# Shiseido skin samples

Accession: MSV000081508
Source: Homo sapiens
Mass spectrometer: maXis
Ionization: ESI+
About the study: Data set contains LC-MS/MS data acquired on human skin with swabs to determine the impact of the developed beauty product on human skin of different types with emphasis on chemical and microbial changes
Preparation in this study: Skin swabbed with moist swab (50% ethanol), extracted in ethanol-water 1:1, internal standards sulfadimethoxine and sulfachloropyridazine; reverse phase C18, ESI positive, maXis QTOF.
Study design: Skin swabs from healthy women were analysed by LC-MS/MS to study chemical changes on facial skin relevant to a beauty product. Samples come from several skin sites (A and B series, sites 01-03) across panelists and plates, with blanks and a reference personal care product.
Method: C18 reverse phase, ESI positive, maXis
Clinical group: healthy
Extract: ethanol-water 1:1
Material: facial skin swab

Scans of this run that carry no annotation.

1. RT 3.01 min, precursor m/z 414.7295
89.0587	77
109.0264	39
124.1005	27
133.0852	36
153.0509	48
173.0789	65
177.1104	69
195.1239	61
196.1212	25
197.0804	34
217.1040	58
239.1501	79
241.1118	30
261.1282	100
283.1759	69
295.1531	23
303.1514	24
305.1546	57
327.2009	35
347.1739	44
349.1833	75
391.1960	82

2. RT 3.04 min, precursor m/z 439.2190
89.0598	31
109.0282	32
124.0933	16
133.0862	67
153.0534	50
171.0613	23
173.0785	51
195.1217	37
197.0801	15
217.1038	73
239.1492	28
241.1035	16
261.1301	100
285.1331	26
305.1560	100
329.1493	16
349.1839	59
391.1907	26
393.2097	41
435.2201	40
437.2340	37
439.2245	20

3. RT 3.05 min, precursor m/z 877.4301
153.0517	34
327.1737	32
370.0399	39
381.9823	34
432.7719	31
445.1781	36
537.7662	39
565.2809	27
570.3137	53
612.3472	26
683.4203	39
716.1198	34
719.4234	29
727.4076	36
733.5526	36
740.9223	36
827.9669	31
845.4304	85
853.2156	29
873.5129	100
874.5151	47
875.5536	28

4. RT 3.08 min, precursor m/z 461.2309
89.0576	51
133.0850	56
151.0969	34
153.0546	36
173.0752	50
177.1117	33
195.1192	34
217.1029	100
261.1295	48
285.1326	28
305.1556	92
306.1644	20
315.0860	18
327.2006	17
333.1486	17
347.1688	21
349.1797	61
391.2015	25
393.2109	64
435.2307	45
436.1924	31
436.6970	19

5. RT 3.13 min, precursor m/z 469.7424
89.0559	20
133.0842	18
153.0528	41
173.0741	44
189.0444	22
195.1200	33
217.1046	52
229.1059	17
239.1505	28
261.1337	100
283.1736	40
285.1357	22
305.1588	79
329.1587	17
347.1713	21
349.1838	47
350.1944	18
391.1940	26
393.2095	33
435.2226	32
436.2299	18
445.2316	39

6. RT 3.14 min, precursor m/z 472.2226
109.0288	21
133.0852	36
151.0993	23
173.0768	44
195.1239	54
217.1029	35
239.1512	39
261.1307	29
285.1334	28
303.1377	29
305.1602	28
327.2056	21
349.1859	45
391.1960	29
393.2047	41
435.2269	28
445.7464	18
451.2227	23
457.2058	18
469.2283	82
469.7326	100
470.2353	32

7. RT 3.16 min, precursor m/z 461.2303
133.0862	26
151.0946	36
153.0514	22
173.0736	73
175.0972	31
217.1037	92
261.1320	73
269.1549	22
285.1332	29
295.1438	23
303.1402	25
305.1546	100
306.1582	30
327.7823	22
327.8881	22
349.1830	72
361.1818	21
393.2088	51
414.2658	21
415.1695	26
435.2221	50
458.2367	26

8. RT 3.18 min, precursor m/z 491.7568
133.0848	33
153.0580	38
173.0731	27
197.0822	22
204.0817	21
215.0909	22
217.1045	82
233.0632	23
239.1523	20
261.1307	92
283.1752	51
285.1324	57
305.1584	100
327.1989	24
347.1750	43
349.1812	54
391.2043	21
393.2086	21
435.2180	39
467.2434	31
467.7518	30
479.2526	53

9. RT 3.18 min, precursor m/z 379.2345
89.0611	100
107.0846	72
144.0811	66
144.1082	14
221.1342	94
265.1652	62
269.0791	33
284.1406	54
285.7318	11
300.9003	41
304.1350	44
308.9017	31
323.2824	44
333.1652	22
340.2094	47
349.0919	44
359.0170	41
359.1798	47
362.2279	56
368.0341	55
373.2072	46
373.7079	59

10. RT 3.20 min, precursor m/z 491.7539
133.0842	61
153.0501	56
158.0542	35
166.0930	36
173.0754	56
177.1097	46
207.0589	46
217.1057	89
251.0742	43
261.1276	93
303.1408	63
305.1518	70
306.1572	50
349.1825	100
371.2260	67
391.1905	55
392.2111	41
393.2070	73
437.2349	55
467.7411	42
479.2615	54
481.7720	40

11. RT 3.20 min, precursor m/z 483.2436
133.0846	100
133.1167	31
241.1017	33
261.1304	83
300.1985	27
305.1590	80
317.1571	36
349.1797	31
350.1824	38
350.8802	42
391.2022	39
392.2083	36
393.2048	32
394.2124	26
419.2325	28
428.8197	31
428.8528	40
434.5208	29
437.2387	41
466.8905	32
467.8823	32
479.2453	60

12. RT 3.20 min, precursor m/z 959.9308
161.0580	79
197.0758	100
305.1666	73
351.1051	51
355.1741	54
375.1913	63
417.2076	46
438.2462	45
524.7382	61
559.2657	77
666.6277	55
668.7745	61
696.6291	51
731.2230	61
732.9279	43
780.7415	57
788.6499	60
790.9195	54
800.6836	56
864.2015	62
890.7969	47
958.0149	44

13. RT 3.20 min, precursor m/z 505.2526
151.0825	45
153.0480	58
185.0767	40
253.1313	50
259.0825	43
259.1145	53
260.8385	51
305.1567	80
326.6737	39
393.2015	100
393.2247	56
405.2101	44
454.2363	49
456.2025	40
463.1327	39
468.2048	45
479.2832	46
479.6862	48
481.2225	47
481.2684	47
498.5059	44
502.2297	50

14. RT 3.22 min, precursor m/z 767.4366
89.0573	49
132.0876	38
133.0884	51
134.0892	34
177.1113	100
221.1368	45
307.1654	29
309.2275	34
355.1769	31
371.2324	31
397.2469	28
400.8007	34
454.1407	24
457.2860	23
472.3092	35
593.8331	24
620.0718	45
621.5538	29
626.3317	29
636.3558	25
652.3793	35
686.0386	25

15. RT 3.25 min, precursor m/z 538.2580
109.1032	38
133.0830	43
219.1079	33
241.1012	47
305.1612	45
308.9124	33
309.1160	30
312.8344	30
349.1892	42
393.2074	45
411.9557	32
419.2618	32
444.6915	32
457.8413	42
461.8814	41
464.7914	42
469.8230	31
511.2731	47
512.7640	36
519.0873	37
535.2736	100
536.2680	60

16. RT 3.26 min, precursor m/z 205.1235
169.0148	17
178.0945	15
178.1190	100
185.0959	27
187.0766	26
193.0598	5
194.1088	34

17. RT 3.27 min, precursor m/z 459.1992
189.0438	10
203.9976	5
207.0535	14
233.0690	15
240.1085	6
251.0796	26
277.0942	16
321.1234	13
322.1222	5
348.1628	6
349.1769	5
372.2064	5
392.1850	14
414.1930	16
425.2175	44
425.7191	15
426.2205	8
428.2281	7
436.2140	100
436.7124	38
437.2147	10
437.7157	8

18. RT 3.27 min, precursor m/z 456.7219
100.9877	7
163.0297	6
175.9330	7
181.0446	9
189.0428	15
196.0847	8
207.0524	21
233.0696	38
251.0788	24
256.0229	6
284.1361	9
285.0963	7
321.1170	7
334.3539	7
404.0070	7
417.9464	6
425.2238	92
425.7238	34
426.2226	12
436.2114	100
436.7144	26
453.1512	6

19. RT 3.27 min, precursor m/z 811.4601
133.0832	72
177.1124	100
227.0959	41
275.0850	30
283.1757	35
365.1392	30
369.2145	48
372.2432	35
381.0559	42
397.2440	35
400.7698	29
431.0898	35
530.3235	32
548.1549	32
558.7224	41
636.1392	48
637.1820	33
653.2332	29
658.5121	30
694.0283	35
793.0298	46
796.3112	34

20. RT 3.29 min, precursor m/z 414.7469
89.0600	65
90.0649	17
103.0766	14
133.0850	100
135.0961	20
144.0722	21
175.0936	19
175.1187	18
177.1085	82
208.1321	17
221.1422	63
222.1351	15
233.0827	16
236.8687	18
244.1526	18
261.1326	27
283.1687	20
299.1259	14
305.1411	14
351.1299	16
399.1763	22
406.2474	15

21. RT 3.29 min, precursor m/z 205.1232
97.0659	78
178.1182	67
185.9439	39
185.9570	39
187.0895	65
188.9664	17
196.1298	100
199.0171	12
200.9915	42

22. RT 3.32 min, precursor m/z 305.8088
89.0571	37
133.9715	21
146.0622	28
147.0445	22
154.9583	28
174.0691	43
182.1053	42
189.0437	19
196.0800	53
205.0384	20
205.0890	27
207.0499	20
218.8832	18
221.1193	23
227.0985	27
233.0654	22
237.0998	21
251.0813	100
262.1234	20
263.9009	24
277.0966	50
302.9112	22

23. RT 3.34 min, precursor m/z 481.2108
89.0592	48
131.0710	31
134.0856	52
155.0710	32
215.0648	52
225.0681	30
233.0738	30
234.1295	29
239.2031	30
243.1190	48
303.1101	34
348.1607	32
384.9514	37
386.8980	32
419.2140	39
447.2339	82
447.7388	50
450.2445	39
458.2267	100
458.7242	92
464.8748	31
479.2686	51

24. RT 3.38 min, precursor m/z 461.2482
89.0593	53
131.0681	11
133.0849	100
134.0889	6
166.0907	13
175.0967	5
177.1106	48
188.1051	15
195.1175	8
199.0939	5
199.1233	7
210.1176	7
221.1357	19
232.1311	7
239.1526	9
243.0136	5
254.1378	5
283.1741	16
327.2027	8
331.7122	5
439.2547	5
450.2793	7

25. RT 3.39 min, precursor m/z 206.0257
149.0583	30
151.0388	100
152.0423	26
168.9203	20
169.0336	21
188.0231	20
188.9701	50
190.0016	20
198.0274	49
202.0580	35

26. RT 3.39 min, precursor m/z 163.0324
97.9837	13
115.9958	12
116.0595	14
127.9779	12
143.9977	8
151.0399	100
153.1942	23

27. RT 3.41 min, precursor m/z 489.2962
89.0588	48
133.0851	100
144.0741	12
166.0887	10
175.0973	11
177.1108	45
188.1030	14
210.1144	19
221.1394	20
232.1294	17
233.0669	11
254.1415	19
265.1604	7
276.1572	8
277.0995	8
283.1752	9
298.1697	9
472.2879	12
480.8033	29
481.2950	10
483.2767	75
483.7787	27

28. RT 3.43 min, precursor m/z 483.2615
89.0578	51
133.0852	100
134.0899	19
144.0763	11
166.0889	9
173.0788	16
177.1153	29
179.1250	11
188.1013	10
221.1385	11
243.1533	9
254.1436	12
276.1728	9
277.1554	7
305.1597	11
327.1978	21
337.8929	9
350.8771	11
437.2282	10
454.3233	9
464.9814	8
473.8016	13

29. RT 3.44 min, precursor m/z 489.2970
133.0854	61
144.0708	58
151.0408	52
223.1235	48
233.0638	75
240.1132	70
251.0762	60
261.1275	50
277.0823	57
317.8541	59
333.0614	64
336.1428	55
350.8601	63
357.1680	67
357.2781	60
362.3610	54
371.2283	65
410.2525	75
450.0220	50
459.1462	100
464.8685	54
472.2899	60

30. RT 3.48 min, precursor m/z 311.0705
108.0446	36
139.0719	31
148.0625	56
155.9870	28
156.0150	95
156.0803	67
219.0168	24
222.0052	35
232.9369	34
238.9835	53
245.1025	100
247.1202	46
247.8595	44
250.9998	31
269.8975	23
277.8994	29
282.0663	37
286.8846	37
291.9165	59
293.8979	31
293.9315	25
294.9247	27
